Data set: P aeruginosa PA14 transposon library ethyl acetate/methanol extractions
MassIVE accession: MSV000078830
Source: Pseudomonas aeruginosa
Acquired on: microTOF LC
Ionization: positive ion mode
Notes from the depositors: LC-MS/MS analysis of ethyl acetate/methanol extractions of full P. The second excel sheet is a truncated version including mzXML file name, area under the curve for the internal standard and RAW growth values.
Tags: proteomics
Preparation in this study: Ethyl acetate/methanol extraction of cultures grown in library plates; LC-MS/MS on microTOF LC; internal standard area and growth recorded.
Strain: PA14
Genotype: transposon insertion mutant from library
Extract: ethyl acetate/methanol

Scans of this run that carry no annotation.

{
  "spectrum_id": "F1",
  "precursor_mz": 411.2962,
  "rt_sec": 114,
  "peaks": [[116.0765, 12], [171.1519, 5], [213.1274, 100], [214.1302, 12]]
}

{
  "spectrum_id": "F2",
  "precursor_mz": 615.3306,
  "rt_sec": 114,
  "peaks": [[150.0616, 6], [209.0970, 8], [213.1192, 4], [222.1256, 8], [227.1042, 8], [240.1375, 15], [247.1155, 100], [248.1135, 7], [286.1358, 7], [341.1890, 4], [351.1734, 8], [358.1444, 5], [369.1927, 9]]
}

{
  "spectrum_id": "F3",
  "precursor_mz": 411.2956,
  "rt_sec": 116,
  "peaks": [[70.0699, 10], [116.0753, 17], [171.1549, 8], [213.1285, 100], [214.1293, 10]]
}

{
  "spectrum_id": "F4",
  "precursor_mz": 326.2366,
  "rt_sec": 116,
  "peaks": [[70.0679, 10], [71.0730, 6], [86.0965, 7], [116.0786, 15], [150.0557, 6], [153.0611, 6], [170.0529, 11], [183.1510, 16], [193.1388, 6], [207.1043, 12], [208.1054, 6], [211.1601, 6], [213.1290, 100], [215.1440, 15], [217.0828, 7], [229.1570, 9], [258.1042, 8], [292.2193, 8]]
}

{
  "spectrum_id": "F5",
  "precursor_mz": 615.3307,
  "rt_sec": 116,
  "peaks": [[101.0741, 8], [129.1023, 16], [177.0898, 9], [198.1314, 9], [199.1051, 12], [209.0970, 17], [215.1405, 8], [230.1210, 12], [240.1328, 15], [247.1158, 100], [248.1198, 10], [258.1103, 12], [341.1760, 17], [351.1808, 17], [358.1534, 9], [376.1462, 10], [386.1704, 14], [473.7629, 11]]
}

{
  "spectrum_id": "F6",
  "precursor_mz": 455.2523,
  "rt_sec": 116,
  "peaks": [[70.0675, 5], [84.0474, 7], [130.0486, 5], [153.1400, 7], [167.0852, 12], [181.0965, 11], [183.1168, 9], [213.0841, 11], [215.1402, 100], [216.1465, 14], [217.1263, 6], [223.0779, 13], [241.0779, 11], [250.1582, 5], [292.1349, 6], [343.1800, 6], [353.1707, 7], [411.1986, 6]]
}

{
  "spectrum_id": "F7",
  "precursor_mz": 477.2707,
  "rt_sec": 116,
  "peaks": [[113.0732, 8], [150.0582, 10], [150.1922, 8], [151.0666, 31], [157.1021, 34], [197.0920, 8], [214.0581, 19], [215.1431, 12], [221.1175, 8], [229.1561, 100], [231.0886, 8], [231.1678, 8], [237.1278, 33], [249.0963, 12], [254.0953, 8], [263.0714, 17], [281.0748, 8], [378.1259, 45]]
}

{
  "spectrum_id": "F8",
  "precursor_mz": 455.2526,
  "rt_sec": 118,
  "peaks": [[167.0816, 8], [169.1412, 13], [195.0823, 5], [211.1473, 10], [213.0966, 5], [215.1429, 100], [216.1465, 10], [241.0881, 5], [244.1660, 6], [245.1160, 13], [247.1331, 6], [286.0956, 4]]
}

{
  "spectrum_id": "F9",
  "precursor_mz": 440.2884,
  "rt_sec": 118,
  "peaks": [[125.0769, 16], [167.0851, 15], [183.1595, 14], [184.1155, 21], [196.0694, 24], [197.1337, 12], [211.1495, 30], [212.1076, 100], [213.1004, 11], [229.1595, 23], [230.1183, 20], [231.1180, 18], [238.7284, 12], [244.1660, 16], [286.1819, 10], [326.2082, 12], [327.1699, 15], [351.1392, 11]]
}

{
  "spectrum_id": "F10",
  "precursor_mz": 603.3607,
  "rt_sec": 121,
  "peaks": [[147.0782, 6], [169.1380, 13], [197.1351, 13], [227.1054, 9], [233.1348, 13], [244.1352, 100], [245.1304, 5], [246.1328, 4], [261.1276, 15], [360.1963, 8], [407.1986, 12]]
}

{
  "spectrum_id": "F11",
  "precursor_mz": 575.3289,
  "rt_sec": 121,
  "peaks": [[115.0919, 10], [120.0853, 15], [185.0968, 19], [187.1105, 12], [195.1136, 17], [199.1024, 13], [211.1518, 13], [217.1310, 47], [226.1241, 48], [229.1618, 15], [230.1170, 19], [234.1129, 19], [244.1985, 13], [245.1279, 46], [314.1447, 15], [331.1631, 43], [428.2173, 100], [429.2195, 18]]
}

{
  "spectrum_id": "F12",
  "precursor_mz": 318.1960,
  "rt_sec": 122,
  "peaks": [[70.0703, 33], [84.0832, 16], [120.0852, 27], [125.0734, 26], [130.0866, 16], [147.1138, 18], [153.1015, 16], [176.1099, 11], [181.1001, 18], [188.0705, 11], [199.1201, 14], [217.1342, 25], [227.1218, 40], [244.1760, 19], [255.1176, 13], [300.1754, 100], [301.1744, 25], [310.1612, 12]]
}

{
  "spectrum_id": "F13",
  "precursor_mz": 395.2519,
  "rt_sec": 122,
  "peaks": [[70.0719, 18], [84.0860, 10], [110.0744, 40], [138.0702, 10], [155.0984, 71], [168.0997, 14], [176.0823, 15], [183.1568, 17], [213.1196, 10], [217.1258, 50], [221.1100, 20], [226.1496, 10], [249.1048, 36], [266.1290, 100], [300.1489, 11], [328.1425, 15], [339.2013, 10], [346.1704, 10]]
}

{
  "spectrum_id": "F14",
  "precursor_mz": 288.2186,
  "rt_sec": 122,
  "peaks": [[72.0843, 17], [86.1014, 100], [118.0903, 25], [120.0902, 13], [129.1085, 15], [131.0248, 9], [143.1240, 22], [155.0858, 12], [165.1435, 9], [171.1217, 12], [175.1149, 17], [200.0836, 8], [203.0701, 9], [215.1343, 11], [233.1479, 11], [237.0966, 9], [271.1063, 11], [275.1304, 8]]
}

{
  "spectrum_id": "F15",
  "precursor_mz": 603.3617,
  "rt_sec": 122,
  "peaks": [[147.0802, 12], [169.1361, 8], [197.1335, 12], [244.1345, 100], [245.1359, 11], [261.1284, 4], [407.1960, 10], [504.2454, 4]]
}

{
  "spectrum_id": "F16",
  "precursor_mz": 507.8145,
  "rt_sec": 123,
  "peaks": [[110.0774, 17], [116.0754, 14], [181.0972, 28], [196.1183, 15], [217.1264, 74], [218.1249, 19], [227.1238, 17], [266.1305, 31], [314.1746, 100], [328.1565, 17], [328.6947, 14], [339.1978, 18], [345.1692, 26], [346.1586, 37], [363.1797, 47], [474.2195, 31], [476.2411, 17], [491.2336, 24]]
}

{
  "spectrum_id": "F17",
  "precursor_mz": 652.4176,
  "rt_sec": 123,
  "peaks": [[181.1030, 8], [183.1539, 5], [207.1085, 5], [208.1123, 16], [211.1485, 8], [217.1219, 31], [276.1754, 6], [296.1712, 5], [314.1752, 100], [315.1771, 11], [316.1834, 7], [321.1927, 7], [322.1878, 8], [339.2076, 15], [419.2294, 6], [436.2570, 7], [634.3535, 14], [635.3553, 7]]
}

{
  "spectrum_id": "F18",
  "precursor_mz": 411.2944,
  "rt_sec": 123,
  "peaks": [[70.0666, 7], [102.0571, 7], [116.0797, 14], [140.0546, 8], [149.0583, 7], [169.1319, 8], [171.1661, 8], [210.0876, 7], [213.1261, 100], [214.1335, 12], [216.0984, 7], [231.1085, 11], [252.1477, 6], [261.1141, 8], [269.1995, 7], [277.1747, 8], [279.1415, 9], [288.1698, 7]]
}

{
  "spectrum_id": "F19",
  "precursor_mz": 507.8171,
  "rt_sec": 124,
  "peaks": [[110.0749, 41], [155.0992, 19], [191.0847, 35], [199.1137, 21], [217.1224, 100], [218.1245, 24], [226.1254, 14], [235.1277, 17], [237.1211, 31], [266.1285, 47], [272.1405, 20], [314.1755, 92], [315.1815, 16], [345.1734, 32], [346.1576, 32], [363.1809, 41], [473.2235, 18], [474.2138, 48]]
}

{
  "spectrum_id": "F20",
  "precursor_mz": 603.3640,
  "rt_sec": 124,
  "peaks": [[136.0805, 6], [147.0805, 12], [169.1371, 8], [197.1327, 11], [227.1037, 8], [233.1359, 9], [244.1339, 100], [245.1367, 12], [261.1277, 7], [360.1917, 8], [407.1945, 8]]
}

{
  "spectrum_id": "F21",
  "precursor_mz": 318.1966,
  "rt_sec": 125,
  "peaks": [[70.0681, 9], [84.0860, 34], [86.1026, 10], [121.0654, 9], [125.0746, 11], [147.1178, 22], [153.1070, 15], [163.0858, 9], [181.1063, 19], [199.1168, 16], [209.1306, 10], [217.1324, 9], [227.1296, 11], [244.1762, 10], [254.1366, 18], [255.1104, 9], [300.1757, 100], [301.1782, 10]]
}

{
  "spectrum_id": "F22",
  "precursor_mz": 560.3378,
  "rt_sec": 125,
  "peaks": [[168.0708, 4], [203.1062, 30], [217.1232, 100], [218.1248, 9], [231.1022, 45]]
}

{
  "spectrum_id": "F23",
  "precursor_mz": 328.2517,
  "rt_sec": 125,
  "peaks": [[70.0722, 16], [86.1009, 9], [115.0544, 5], [165.0842, 5], [169.1408, 5], [172.0457, 4], [181.0994, 7], [183.1566, 16], [208.1145, 9], [209.0968, 5], [213.1284, 14], [215.1446, 14], [228.1336, 4], [229.1594, 100], [230.1585, 7], [322.1794, 5]]
}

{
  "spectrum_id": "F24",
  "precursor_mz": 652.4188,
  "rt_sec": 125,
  "peaks": [[182.0872, 7], [195.1126, 9], [207.1048, 5], [208.1136, 10], [209.1057, 5], [211.1483, 6], [217.1238, 39], [226.1302, 6], [229.1590, 5], [314.1748, 100], [315.1847, 18], [316.1803, 6], [321.1971, 7], [322.1790, 8], [339.2112, 23], [427.2715, 7], [436.2666, 6], [634.3484, 13]]
}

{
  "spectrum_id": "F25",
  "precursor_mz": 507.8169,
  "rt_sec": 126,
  "peaks": [[110.0758, 23], [155.0990, 12], [181.1031, 15], [191.0858, 22], [208.1111, 17], [209.1023, 13], [213.1277, 23], [217.1232, 100], [235.1245, 16], [237.1226, 12], [246.1286, 11], [266.1283, 31], [314.1760, 62], [315.1844, 13], [345.1669, 21], [346.1572, 22], [363.1789, 37], [474.2124, 34]]
}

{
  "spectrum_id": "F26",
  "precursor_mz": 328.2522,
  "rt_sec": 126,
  "peaks": [[70.0719, 16], [86.1027, 5], [116.0712, 4], [183.1474, 9], [197.1361, 7], [213.1291, 5], [214.1642, 4], [215.1397, 9], [229.1590, 100], [230.1596, 16], [276.1783, 5], [293.7040, 5]]
}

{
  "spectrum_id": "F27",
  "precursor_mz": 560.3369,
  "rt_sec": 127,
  "peaks": [[140.1151, 8], [168.0726, 8], [203.1027, 16], [213.1291, 7], [217.1218, 100], [218.1269, 21], [229.1554, 6], [231.1001, 34], [232.1079, 6], [244.1364, 11], [245.1250, 21], [247.1136, 8], [253.1420, 6], [265.1156, 9], [331.1959, 9], [348.2013, 8], [393.2019, 7], [446.7321, 7]]
}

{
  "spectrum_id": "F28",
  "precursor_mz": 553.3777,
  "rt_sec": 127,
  "peaks": [[147.0815, 13], [183.1531, 10], [197.1355, 7], [211.1477, 13], [212.1135, 7], [227.1115, 9], [244.1357, 100], [245.1333, 12]]
}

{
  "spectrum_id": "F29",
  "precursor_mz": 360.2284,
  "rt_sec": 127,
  "peaks": [[70.0720, 21], [104.0566, 14], [110.0708, 16], [112.1131, 13], [143.1264, 13], [158.0995, 12], [183.1150, 19], [201.1281, 23], [208.0876, 13], [215.1345, 14], [226.1258, 15], [229.1609, 100], [230.1620, 32], [231.1959, 13], [263.1139, 14], [281.1260, 13], [290.0993, 16], [335.1050, 13]]
}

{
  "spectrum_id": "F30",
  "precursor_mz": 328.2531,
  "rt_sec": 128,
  "peaks": [[70.0702, 26], [72.0851, 12], [86.1010, 9], [130.0997, 5], [169.1366, 15], [174.0327, 6], [181.0712, 4], [183.1525, 19], [185.1533, 6], [189.0769, 5], [190.0423, 7], [213.1262, 13], [215.1423, 65], [216.1384, 8], [229.1595, 100], [230.1624, 15], [244.1300, 5], [295.1472, 5]]
}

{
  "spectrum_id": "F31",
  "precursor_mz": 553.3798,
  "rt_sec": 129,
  "peaks": [[147.0805, 13], [183.1530, 14], [211.1471, 23], [227.1059, 8], [229.1624, 4], [244.1332, 100], [245.1343, 15], [292.2063, 5], [440.2528, 5]]
}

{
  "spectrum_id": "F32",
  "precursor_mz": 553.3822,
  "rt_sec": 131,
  "peaks": [[147.0810, 12], [183.1530, 11], [211.1485, 19], [227.1069, 4], [244.1353, 100], [245.1362, 8], [310.2164, 4]]
}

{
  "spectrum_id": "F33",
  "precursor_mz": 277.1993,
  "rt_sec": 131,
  "peaks": [[70.0694, 45], [84.0474, 20], [86.0995, 14], [98.0640, 11], [115.0894, 17], [126.0601, 7], [130.0504, 23], [147.0798, 25], [151.1197, 7], [165.1433, 16], [169.1335, 31], [183.1536, 100], [195.1381, 6], [211.1485, 54], [212.1493, 9], [227.1104, 10], [244.1303, 21], [264.2046, 22]]
}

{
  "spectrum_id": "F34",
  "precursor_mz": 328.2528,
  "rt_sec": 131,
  "peaks": [[69.0512, 7], [70.0547, 6], [121.0372, 6], [155.1582, 5], [170.1445, 9], [171.1520, 6], [183.1565, 23], [184.0879, 9], [190.0422, 8], [204.0884, 8], [215.1439, 100], [216.1527, 6], [217.1300, 5], [226.1581, 6], [229.1609, 50], [230.1543, 17], [275.1617, 6], [322.0714, 5]]
}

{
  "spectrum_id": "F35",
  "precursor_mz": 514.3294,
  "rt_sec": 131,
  "peaks": [[70.0718, 12], [86.1018, 8], [155.0853, 51], [169.1366, 18], [187.0765, 25], [197.1355, 35], [229.1570, 8], [243.1385, 13], [254.1572, 9], [256.1376, 13], [284.1282, 100], [285.1297, 13], [302.1373, 14], [318.1746, 13], [356.2032, 9], [383.1960, 20], [415.2237, 93], [416.2256, 17]]
}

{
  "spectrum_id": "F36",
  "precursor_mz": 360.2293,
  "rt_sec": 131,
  "peaks": [[70.0690, 7], [86.1025, 12], [98.0659, 16], [104.0564, 15], [120.0892, 7], [132.1066, 9], [158.0136, 8], [165.1515, 7], [201.1252, 8], [215.0872, 15], [217.1412, 12], [226.1255, 7], [229.1577, 100], [230.1652, 9], [242.2573, 7], [247.1343, 11], [259.1295, 8], [294.2061, 7]]
}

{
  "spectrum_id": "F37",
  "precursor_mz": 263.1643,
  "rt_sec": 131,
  "peaks": [[71.0731, 5], [84.0800, 7], [95.0580, 6], [103.0593, 12], [104.0656, 5], [116.0767, 12], [118.0683, 6], [120.0857, 100], [121.0928, 7], [139.0980, 7], [146.0771, 5], [153.0455, 8], [158.1018, 6], [167.0903, 5], [202.0809, 7], [226.1734, 5], [239.0732, 5], [244.1559, 7]]
}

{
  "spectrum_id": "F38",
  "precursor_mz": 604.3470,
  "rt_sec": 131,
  "peaks": [[136.0798, 25], [169.1407, 95], [197.1332, 46], [227.1052, 91], [229.1495, 25], [233.1337, 53], [234.1317, 20], [244.1326, 19], [245.1184, 15], [261.1261, 79], [262.1314, 41], [326.1741, 92], [342.1801, 17], [360.1951, 45], [361.1950, 27], [441.2339, 37], [489.2337, 100], [490.2449, 32]]
}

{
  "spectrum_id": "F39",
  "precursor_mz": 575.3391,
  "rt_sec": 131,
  "peaks": [[110.0822, 17], [120.0848, 40], [175.0938, 15], [216.1014, 30], [217.1367, 76], [226.1222, 23], [234.1203, 13], [244.1310, 19], [245.1364, 50], [246.1369, 17], [313.1540, 14], [314.1432, 14], [323.1726, 13], [331.1653, 45], [332.1750, 17], [428.2182, 100], [429.2232, 18], [447.2582, 52]]
}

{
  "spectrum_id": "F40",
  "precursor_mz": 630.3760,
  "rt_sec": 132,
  "peaks": [[120.0854, 9], [129.1073, 12], [147.0831, 7], [178.1093, 7], [187.1121, 8], [211.1511, 10], [222.1259, 14], [230.1215, 7], [244.1331, 100], [245.1334, 15], [246.1441, 6], [263.1441, 10], [304.1731, 7], [369.2004, 15], [391.2086, 14], [401.2043, 6], [415.2265, 7], [456.2869, 7]]
}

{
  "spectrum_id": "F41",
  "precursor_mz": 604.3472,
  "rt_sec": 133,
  "peaks": [[116.0751, 21], [136.0815, 51], [169.1373, 75], [197.1318, 51], [201.1337, 14], [227.1076, 74], [228.1111, 14], [233.1326, 51], [261.1286, 95], [262.1328, 18], [326.1753, 100], [342.1838, 16], [360.1947, 77], [361.2071, 13], [441.2339, 39], [461.2451, 16], [489.2383, 85], [490.2398, 18]]
}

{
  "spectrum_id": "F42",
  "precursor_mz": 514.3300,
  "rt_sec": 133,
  "peaks": [[155.0883, 31], [159.0857, 13], [169.1384, 19], [174.1087, 13], [187.0726, 14], [197.1303, 28], [203.1065, 13], [227.1047, 12], [240.0899, 14], [243.1431, 46], [254.1496, 12], [256.1375, 16], [257.1420, 13], [284.1294, 100], [285.1340, 15], [318.1655, 18], [415.2231, 100], [416.2248, 29]]
}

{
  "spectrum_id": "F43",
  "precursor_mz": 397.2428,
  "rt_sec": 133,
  "peaks": [[110.0734, 7], [143.1188, 13], [144.1195, 8], [155.0965, 13], [156.1010, 12], [207.1232, 10], [213.1197, 11], [217.1206, 23], [229.1603, 100], [230.1593, 11], [238.1481, 8], [248.1266, 19], [249.1015, 13], [253.1013, 8], [266.1279, 27], [267.1433, 10], [311.1725, 7], [391.1946, 8]]
}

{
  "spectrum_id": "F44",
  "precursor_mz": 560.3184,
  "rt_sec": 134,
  "peaks": [[70.0720, 7], [136.0778, 8], [141.1054, 22], [169.1022, 35], [171.1524, 8], [213.1662, 8], [217.1357, 18], [227.0984, 13], [231.1020, 11], [245.1179, 100], [246.1277, 15], [253.1622, 9], [263.1357, 15], [298.1625, 8], [347.1839, 8], [360.1960, 10], [392.1880, 12], [422.6662, 7]]
}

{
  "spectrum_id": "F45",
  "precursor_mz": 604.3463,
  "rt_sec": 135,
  "peaks": [[116.0763, 21], [136.0812, 48], [169.1376, 63], [197.1334, 56], [227.1074, 100], [229.1228, 13], [233.1329, 66], [234.1352, 12], [245.1172, 14], [261.1288, 78], [326.1771, 97], [327.1776, 14], [360.1955, 56], [361.1931, 12], [441.2407, 19], [461.2424, 19], [489.2372, 50], [490.2417, 14]]
}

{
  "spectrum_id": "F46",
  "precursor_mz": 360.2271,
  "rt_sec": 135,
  "peaks": [[70.0699, 13], [104.0580, 14], [201.1129, 6], [229.1597, 100], [230.1654, 15], [312.1931, 5]]
}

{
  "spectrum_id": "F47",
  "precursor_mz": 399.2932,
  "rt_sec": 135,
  "peaks": [[70.0667, 20], [116.0756, 8], [120.0858, 8], [143.1279, 13], [171.1143, 9], [183.1618, 15], [185.1725, 7], [203.0887, 9], [212.1153, 8], [213.1294, 18], [229.1601, 100], [230.1670, 14], [255.0424, 14], [266.1341, 7], [278.1100, 8], [319.3215, 9], [355.2117, 8], [360.1664, 8]]
}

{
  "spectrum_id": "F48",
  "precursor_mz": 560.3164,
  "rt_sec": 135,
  "peaks": [[70.0721, 7], [120.0838, 6], [121.0867, 6], [141.1048, 15], [148.0689, 5], [169.1023, 41], [215.1348, 8], [217.1396, 14], [245.1182, 100], [246.1232, 7], [263.1360, 6], [270.1736, 5], [288.1752, 7], [298.1575, 9], [342.1786, 5], [360.2222, 5], [392.1857, 12], [413.2354, 5]]
}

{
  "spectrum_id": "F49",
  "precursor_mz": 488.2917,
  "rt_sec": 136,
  "peaks": [[120.0845, 19], [127.0932, 11], [147.0804, 74], [148.0797, 12], [211.1535, 24], [217.1358, 76], [218.1426, 13], [227.1115, 15], [233.1355, 23], [244.1336, 88], [245.1306, 71], [246.1321, 12], [261.1249, 16], [263.1425, 10], [341.1850, 100], [342.1877, 19], [343.8669, 11], [374.2124, 16]]
}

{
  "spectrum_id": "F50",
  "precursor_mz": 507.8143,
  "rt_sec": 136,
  "peaks": [[155.0997, 20], [159.0977, 19], [171.1469, 16], [181.0998, 19], [195.1525, 28], [196.0651, 15], [208.1181, 16], [213.1294, 20], [215.1547, 15], [217.1245, 100], [234.0545, 15], [314.1746, 43], [327.1717, 29], [346.1665, 19], [358.6801, 15], [363.1801, 22], [474.2215, 24], [491.2393, 34]]
}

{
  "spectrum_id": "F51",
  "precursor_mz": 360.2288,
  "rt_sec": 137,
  "peaks": [[70.0691, 9], [104.0574, 12], [181.1042, 5], [183.1555, 11], [229.1601, 100], [230.1614, 16], [312.1998, 4]]
}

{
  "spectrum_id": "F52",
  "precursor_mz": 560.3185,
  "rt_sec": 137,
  "peaks": [[120.0851, 7], [141.1074, 11], [169.1026, 41], [217.1341, 8], [245.1191, 100], [246.1234, 14], [316.1698, 9], [360.1953, 5], [392.1827, 8], [393.1904, 4]]
}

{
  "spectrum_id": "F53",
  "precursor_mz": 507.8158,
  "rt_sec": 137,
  "peaks": [[195.1136, 15], [208.1196, 22], [217.1235, 100], [223.1202, 22], [226.1165, 22], [232.1274, 16], [237.1143, 27], [245.0921, 21], [266.1263, 22], [314.1718, 53], [318.1543, 15], [345.1651, 25], [346.1569, 18], [363.1795, 61], [364.1729, 17], [446.2268, 17], [451.1893, 16], [474.2086, 25]]
}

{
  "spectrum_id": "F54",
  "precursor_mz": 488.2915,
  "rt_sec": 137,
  "peaks": [[120.0852, 52], [147.0836, 25], [157.1339, 9], [195.1200, 10], [211.1496, 15], [217.1364, 91], [218.1462, 15], [227.1068, 23], [233.1339, 18], [244.1327, 64], [245.1319, 31], [246.1373, 15], [269.1266, 11], [280.1505, 10], [341.1901, 100], [342.1854, 15], [382.7437, 11], [392.1916, 11]]
}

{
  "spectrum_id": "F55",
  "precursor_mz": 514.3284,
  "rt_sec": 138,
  "peaks": [[70.0667, 9], [84.0510, 9], [112.0795, 9], [127.0931, 13], [155.0911, 16], [159.0848, 14], [187.0755, 10], [229.1600, 100], [230.1641, 15], [243.1417, 10], [250.1490, 9], [256.1325, 20], [284.1291, 42], [355.2114, 9], [366.1669, 12], [380.2039, 9], [415.2236, 19], [424.9104, 10]]
}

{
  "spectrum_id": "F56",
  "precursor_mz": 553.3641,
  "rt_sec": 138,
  "peaks": [[167.1320, 11], [169.1410, 12], [183.1553, 37], [197.1365, 17], [207.1142, 12], [211.1477, 17], [212.1001, 14], [213.1032, 17], [229.1584, 62], [230.1175, 100], [231.1192, 16], [244.1384, 38], [245.1167, 42], [263.1475, 15], [297.1333, 11], [325.1968, 15], [329.1922, 15], [343.1976, 15]]
}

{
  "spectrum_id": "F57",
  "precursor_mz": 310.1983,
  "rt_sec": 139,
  "peaks": [[70.0698, 29], [71.0731, 12], [84.0871, 12], [104.0573, 11], [115.0913, 11], [120.0847, 28], [129.1091, 12], [130.0896, 31], [147.1190, 45], [148.1146, 8], [153.1072, 14], [203.1245, 9], [217.1357, 35], [226.1613, 22], [227.1410, 12], [244.1702, 100], [245.1655, 23], [300.1788, 9]]
}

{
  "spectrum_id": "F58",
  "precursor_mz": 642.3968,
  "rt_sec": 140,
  "peaks": [[115.0928, 10], [118.0892, 8], [129.1056, 7], [198.1281, 30], [213.0990, 7], [226.1215, 100], [227.1244, 9], [229.1230, 7], [230.1138, 8], [258.1108, 12], [327.1685, 8], [355.1631, 41], [357.1764, 12], [375.1827, 6], [454.2420, 9], [455.2099, 10], [472.2431, 55], [473.2395, 13]]
}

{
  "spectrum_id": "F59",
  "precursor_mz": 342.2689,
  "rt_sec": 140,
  "peaks": [[70.0701, 9], [83.0662, 6], [86.1026, 12], [97.0712, 5], [110.0707, 5], [122.0844, 4], [139.1057, 5], [183.1522, 10], [189.0858, 5], [197.0745, 4], [197.1640, 5], [208.1150, 4], [211.1421, 6], [213.0916, 6], [226.1545, 4], [229.1583, 100], [230.1589, 25], [231.1637, 5]]
}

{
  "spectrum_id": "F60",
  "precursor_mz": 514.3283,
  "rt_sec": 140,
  "peaks": [[70.0691, 5], [159.0798, 18], [183.1548, 9], [187.0767, 15], [229.1594, 100], [230.1634, 13], [241.1182, 5]]
}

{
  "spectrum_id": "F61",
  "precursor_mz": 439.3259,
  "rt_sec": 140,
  "peaks": [[70.0666, 12], [86.1026, 23], [110.0841, 11], [116.0753, 25], [129.1036, 12], [133.0683, 13], [155.0552, 12], [167.1152, 12], [183.1529, 82], [184.1579, 22], [211.1523, 100], [212.1476, 15], [213.1277, 16], [224.2032, 12], [229.1582, 99], [230.1694, 19], [326.2152, 87], [428.6627, 12]]
}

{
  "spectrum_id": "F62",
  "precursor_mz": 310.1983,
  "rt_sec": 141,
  "peaks": [[70.0680, 28], [84.0854, 14], [104.0566, 8], [120.0874, 26], [129.1079, 11], [130.0902, 23], [131.0953, 9], [147.1167, 44], [153.1026, 9], [181.1057, 8], [217.1385, 56], [218.1446, 6], [226.1560, 38], [227.1403, 8], [230.1310, 8], [244.1698, 100], [245.1651, 8], [255.1315, 8]]
}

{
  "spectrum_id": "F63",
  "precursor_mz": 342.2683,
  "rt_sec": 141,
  "peaks": [[70.0720, 11], [110.0737, 8], [124.1213, 5], [143.0730, 6], [170.1449, 7], [185.1015, 8], [197.1309, 8], [213.1104, 6], [224.0030, 8], [229.1613, 100], [230.1651, 13], [231.1555, 6], [236.1163, 6], [294.0755, 9], [294.1848, 5], [296.1670, 7], [300.1845, 5], [305.3530, 9]]
}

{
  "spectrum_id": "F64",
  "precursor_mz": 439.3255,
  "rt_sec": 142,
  "peaks": [[70.0666, 16], [98.0976, 10], [99.0596, 9], [116.0771, 11], [126.0603, 10], [151.1278, 10], [155.0871, 9], [183.1529, 100], [192.0690, 11], [211.1491, 67], [213.1307, 15], [229.1590, 89], [230.1571, 13], [248.1467, 10], [326.2119, 51], [327.2184, 29], [351.6999, 13], [425.2387, 11]]
}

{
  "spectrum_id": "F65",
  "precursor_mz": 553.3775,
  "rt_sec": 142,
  "peaks": [[70.0690, 14], [167.0849, 12], [183.1580, 17], [195.0770, 13], [211.1485, 46], [212.1086, 68], [229.1592, 100], [230.1629, 19], [245.1164, 22], [267.1453, 17], [308.1781, 17], [309.1512, 19], [325.1886, 18], [326.1887, 20], [341.2354, 11], [343.2018, 13], [423.2479, 10], [440.2613, 12]]
}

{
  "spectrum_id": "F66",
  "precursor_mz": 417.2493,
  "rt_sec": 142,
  "peaks": [[115.0887, 8], [116.0755, 6], [120.0856, 11], [123.1150, 7], [127.0922, 40], [128.0866, 7], [155.0867, 100], [199.1831, 6], [202.1085, 6], [217.1371, 14], [218.1460, 8], [233.1054, 9], [267.1120, 6], [274.2009, 6], [289.0145, 6], [300.1292, 7], [324.9612, 7], [404.1471, 8]]
}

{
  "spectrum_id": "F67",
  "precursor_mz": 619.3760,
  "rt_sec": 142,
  "peaks": [[70.0704, 11], [120.0856, 21], [129.1130, 11], [147.1122, 24], [201.1090, 24], [210.1246, 10], [217.1346, 19], [226.1598, 11], [229.1037, 17], [244.1693, 100], [245.1425, 18], [261.1245, 12], [358.1847, 11], [376.1774, 39], [391.2318, 26], [430.2086, 11], [475.2223, 11], [603.3162, 11]]
}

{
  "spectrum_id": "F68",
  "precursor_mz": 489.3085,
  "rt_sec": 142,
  "peaks": [[70.0649, 25], [136.0784, 94], [181.0995, 23], [183.1526, 90], [201.1310, 17], [211.1475, 72], [217.1365, 14], [229.1589, 21], [233.1338, 100], [244.1664, 20], [245.1362, 35], [261.1281, 88], [262.1307, 25], [263.1401, 28], [279.1393, 71], [294.1629, 14], [374.2170, 18], [421.2521, 13]]
}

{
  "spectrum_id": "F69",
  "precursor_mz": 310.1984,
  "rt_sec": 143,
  "peaks": [[70.0708, 29], [84.0848, 20], [104.0574, 20], [120.0875, 33], [121.0902, 6], [129.1110, 8], [130.0907, 11], [147.1181, 52], [153.1036, 6], [166.1039, 6], [209.1320, 6], [217.1403, 29], [218.1444, 9], [226.1613, 18], [227.1383, 6], [244.1710, 100], [245.1691, 16], [300.1791, 20]]
}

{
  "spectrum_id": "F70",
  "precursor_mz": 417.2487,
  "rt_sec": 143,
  "peaks": [[70.0701, 8], [86.1029, 6], [116.0765, 7], [120.0855, 24], [126.0607, 6], [127.0922, 100], [155.0863, 48], [217.1359, 6], [229.1589, 4], [245.1338, 4], [302.1539, 5]]
}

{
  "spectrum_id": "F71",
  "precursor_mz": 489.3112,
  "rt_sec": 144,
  "peaks": [[70.0722, 9], [86.1036, 10], [116.0749, 28], [136.0802, 27], [137.0764, 7], [183.1565, 52], [184.1533, 8], [211.1488, 71], [212.1529, 10], [229.1681, 12], [233.1342, 100], [234.1395, 10], [261.1292, 70], [262.1335, 14], [263.1447, 14], [279.1418, 45], [374.2168, 7], [376.1938, 43]]
}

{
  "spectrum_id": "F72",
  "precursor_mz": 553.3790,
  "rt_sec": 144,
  "peaks": [[167.0827, 8], [183.1517, 14], [195.0828, 9], [211.1559, 8], [212.1066, 86], [213.1256, 7], [229.1605, 100], [230.1590, 20], [267.1369, 12], [307.1787, 6], [309.1483, 13], [325.1945, 23], [326.1904, 13], [327.1680, 6], [343.2050, 10], [423.2218, 6], [440.2579, 24], [441.2590, 11]]
}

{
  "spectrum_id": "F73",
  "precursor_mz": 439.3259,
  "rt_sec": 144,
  "peaks": [[70.0698, 13], [98.0637, 12], [183.1538, 89], [184.1566, 30], [191.1431, 8], [195.1119, 14], [206.0941, 8], [209.1285, 8], [211.1503, 100], [213.1296, 9], [229.1595, 81], [235.1232, 9], [245.1342, 12], [315.1666, 8], [326.2145, 60], [327.2101, 24], [342.1502, 9], [358.1495, 9]]
}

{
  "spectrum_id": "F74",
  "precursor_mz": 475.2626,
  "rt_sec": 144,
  "peaks": [[167.0871, 11], [171.0815, 55], [172.0798, 8], [183.1548, 19], [201.0683, 8], [204.0894, 9], [211.1476, 9], [219.0848, 24], [229.1601, 100], [231.1675, 10], [241.1684, 8], [263.1480, 13], [300.1412, 9], [312.1299, 8], [358.2219, 9], [423.2312, 9], [427.1612, 8], [470.1808, 10]]
}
